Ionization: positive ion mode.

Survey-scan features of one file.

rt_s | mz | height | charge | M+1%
897 | 466.267 | 2.1e1 | - | -
897 | 535.488 | 1.6e1 | - | -
897 | 504.447 | 1.3e1 | - | -
897 | 182.189 | 1.3e1 | - | -
898 | 223.989 | 3.4e1 | - | -
898 | 642.581 | 1.0e1 | - | -
898 | 647.646 | 8.8e0 | - | -
898 | 471.461 | 8.1e0 | - | -
898 | 142.993 | 3.1e1 | - | -
898 | 562.536 | 2.4e1 | - | -
898 | 604.571 | 2.3e1 | - | -
898 | 482.463 | 2.2e1 | - | -
898 | 651.641 | 1.6e1 | - | -
899 | 186.980 | 5.3e1 | - | -
899 | 507.263 | 4.8e1 | - | -
899 | 566.553 | 2.5e1 | - | -
899 | 244.891 | 2.4e1 | - | -
899 | 634.606 | 2.4e1 | - | -
899 | 449.255 | 1.5e1 | - | -
899 | 525.513 | 1.4e1 | - | -
899 | 620.595 | 2.5e1 | - | -
899 | 466.440 | 1.8e1 | - | -
899 | 537.507 | 1.4e1 | - | -
900 | 453.778 | 2.7e1 | - | -
900 | 606.592 | 2.5e1 | - | -
900 | 113.968 | 1.8e1 | - | -
900 | 586.533 | 1.7e1 | - | -
900 | 146.984 | 1.6e1 | - | -
900 | 549.505 | 1.6e1 | - | -
900 | 313.900 | 1.3e1 | - | -
900 | 663.662 | 9.1e0 | - | -
900 | 688.644 | 9.1e0 | - | -
900 | 464.424 | 7.1e0 | - | -
900 | 145.956 | 4.7e1 | - | -
900 | 541.200 | 4.1e1 | - | -
900 | 100.959 | 1.7e1 | - | -
900 | 618.581 | 1.7e1 | - | -
900 | 452.410 | 1.6e1 | - | -
900 | 652.675 | 1.0e1 | - | -
900 | 112.114 | 8.4e0 | - | -
901 | 286.905 | 2.1e1 | - | -
901 | 146.981 | 2.0e1 | - | -
901 | 311.265 | 1.0e1 | - | -
901 | 109.516 | 7.1e0 | - | -
902 | 284.913 | 4.7e1 | - | -
902 | 524.500 | 3.2e1 | - | -
902 | 110.020 | 2.5e1 | - | -
902 | 593.576 | 1.8e1 | - | -
902 | 215.891 | 8.3e0 | - | -
902 | 102.508 | 1.3e1 | - | -
902 | 158.959 | 1.0e1 | - | -
902 | 493.443 | 1.0e1 | - | -
902 | 207.014 | 9.1e0 | - | -
903 | 554.545 | 2.8e1 | - | -
903 | 588.551 | 2.0e1 | - | -
903 | 558.493 | 1.2e1 | - | -
903 | 625.616 | 1.1e1 | - | -
903 | 105.955 | 7.8e0 | - | -
903 | 245.883 | 4.4e1 | - | -
903 | 534.491 | 2.7e1 | - | -
903 | 138.979 | 2.6e1 | - | -
903 | 582.607 | 2.5e1 | - | -
903 | 528.530 | 1.5e1 | - | -
903 | 591.554 | 1.4e1 | - | -
904 | 156.988 | 2.1e1 | - | -
904 | 494.814 | 2.0e1 | - | -
904 | 511.493 | 1.9e1 | - | -
904 | 137.963 | 1.5e1 | - | -
904 | 449.268 | 1.4e1 | - | -
905 | 580.568 | 2.9e1 | - | -
905 | 467.262 | 2.8e1 | - | -
905 | 622.621 | 2.7e1 | - | -
905 | 561.507 | 1.9e1 | - | -
905 | 338.346 | 1.8e1 | - | -
905 | 619.593 | 1.4e1 | - | -
905 | 689.652 | 6.1e0 | - | -
905 | 594.588 | 3.4e1 | - | -
905 | 927.223 | 1.4e1 | - | -
905 | 111.278 | 1.3e1 | - | -
905 | 457.330 | 1.2e1 | - | -
906 | 548.515 | 3.7e1 | - | -
906 | 485.278 | 2.8e1 | - | -
906 | 618.580 | 2.0e1 | - | -
906 | 632.599 | 1.9e1 | - | -
906 | 167.985 | 1.7e1 | - | -
906 | 422.372 | 1.1e1 | - | -
906 | 597.593 | 8.1e0 | - | -
906 | 566.557 | 3.1e1 | - | -
906 | 498.506 | 1.8e1 | - | -
906 | 678.675 | 1.6e1 | - | -
906 | 109.519 | 1.2e1 | - | -
906 | 473.347 | 1.0e1 | - | -
907 | 508.484 | 3.1e1 | - | -
907 | 532.491 | 1.9e1 | - | -
907 | 539.196 | 1.7e1 | - | -
907 | 429.324 | 1.3e1 | - | -
907 | 583.594 | 1.1e1 | - | -
907 | 286.909 | 2.1e1 | - | -
907 | 653.656 | 1.0e1 | - | -
908 | 541.203 | 3.7e1 | - | -
908 | 117.961 | 3.5e1 | - | -
908 | 114.016 | 3.1e1 | - | -
908 | 554.556 | 2.6e1 | - | -
908 | 602.562 | 2.5e1 | - | -
908 | 533.484 | 1.6e1 | - | -
908 | 535.503 | 1.6e1 | - | -
908 | 567.560 | 1.6e1 | - | -
908 | 171.146 | 9.1e0 | - | -
908 | 145.959 | 4.9e1 | - | -
908 | 522.494 | 3.1e1 | - | -
908 | 156.992 | 2.5e1 | - | -
908 | 241.888 | 2.0e1 | - | -
908 | 504.448 | 1.6e1 | - | -
909 | 580.579 | 2.9e1 | - | -
909 | 506.467 | 2.0e1 | - | -
909 | 112.089 | 1.4e1 | - | -
909 | 688.673 | 1.3e1 | - | -
909 | 667.686 | 8.1e0 | - | -
909 | 165.992 | 5.2e1 | - | -
909 | 101.010 | 3.7e1 | - | -
909 | 552.539 | 3.3e1 | - | -
909 | 574.534 | 3.0e1 | - | -
909 | 606.589 | 2.9e1 | - | -
909 | 110.018 | 2.8e1 | - | -
909 | 244.889 | 2.3e1 | - | -
909 | 467.278 | 2.3e1 | - | -
909 | 167.990 | 1.8e1 | - | -
909 | 105.953 | 6.1e0 | - | -
910 | 618.587 | 3.3e1 | - | -
910 | 534.493 | 3.2e1 | - | -
910 | 138.978 | 3.1e1 | - | -
910 | 540.540 | 2.7e1 | - | -
910 | 558.510 | 1.9e1 | - | -
910 | 101.965 | 1.6e1 | - | -
910 | 103.956 | 1.6e1 | - | -
910 | 478.454 | 1.0e1 | - | -
910 | 443.338 | 1.0e1 | - | -
910 | 113.962 | 1.4e1 | - | -
910 | 302.899 | 1.1e1 | - | -
910 | 258.910 | 8.9e0 | - | -
910 | 131.531 | 8.1e0 | - | -
910 | 767.497 | 7.1e0 | - | -
911 | 578.567 | 2.6e1 | - | -
911 | 480.451 | 1.9e1 | - | -
911 | 111.280 | 1.2e1 | - | -
911 | 566.568 | 3.5e1 | 1 | 57
911 | 620.613 | 3.1e1 | - | -
911 | 508.477 | 3.0e1 | - | -
911 | 604.589 | 2.8e1 | 1 | 61
911 | 494.810 | 2.4e1 | - | -
911 | 648.642 | 2.3e1 | 1 | 67
911 | 565.548 | 2.2e1 | - | -
911 | 156.996 | 2.0e1 | - | -
911 | 113.517 | 1.7e1 | - | -
911 | 125.971 | 1.6e1 | - | -
911 | 617.557 | 1.5e1 | - | -
912 | 302.972 | 2.0e1 | - | -
912 | 614.564 | 1.6e1 | - | -
912 | 645.616 | 1.1e1 | - | -
912 | 110.521 | 8.1e0 | - | -
913 | 550.531 | 4.3e1 | - | -
913 | 453.782 | 3.5e1 | - | -
913 | 188.979 | 1.4e1 | - | -
913 | 651.683 | 1.1e1 | - | -
913 | 183.957 | 8.9e0 | - | -
913 | 694.690 | 8.1e0 | - | -
913 | 636.642 | 3.2e1 | - | -
913 | 618.600 | 3.1e1 | - | -
913 | 498.510 | 2.2e1 | - | -
913 | 543.206 | 1.8e1 | - | -
913 | 551.516 | 1.8e1 | - | -
914 | 142.991 | 4.2e1 | - | -
914 | 632.609 | 2.6e1 | - | -
914 | 676.674 | 1.9e1 | - | -
914 | 549.513 | 1.9e1 | - | -
914 | 579.552 | 1.7e1 | - | -
914 | 716.182 | 1.1e1 | - | -
914 | 602.554 | 2.5e1 | - | -
914 | 508.266 | 2.1e1 | - | -
914 | 650.655 | 1.9e1 | - | -
914 | 136.022 | 1.4e1 | - | -
915 | 564.538 | 3.4e1 | - | -
915 | 646.628 | 3.1e1 | - | -
915 | 512.514 | 2.6e1 | - | -
915 | 484.474 | 2.0e1 | - | -
915 | 543.206 | 1.8e1 | - | -
915 | 523.509 | 1.4e1 | - | -
915 | 588.558 | 2.7e1 | - | -
915 | 672.649 | 1.9e1 | - | -
915 | 495.461 | 1.9e1 | - | -
915 | 586.514 | 1.9e1 | - | -
915 | 511.510 | 1.8e1 | - | -
915 | 615.576 | 1.6e1 | - | -
915 | 137.965 | 1.5e1 | - | -
915 | 113.520 | 1.5e1 | - | -
915 | 399.310 | 1.4e1 | - | -
915 | 481.451 | 1.3e1 | - | -
915 | 706.681 | 1.2e1 | - | -
916 | 536.512 | 3.7e1 | - | -
916 | 548.508 | 3.3e1 | - | -
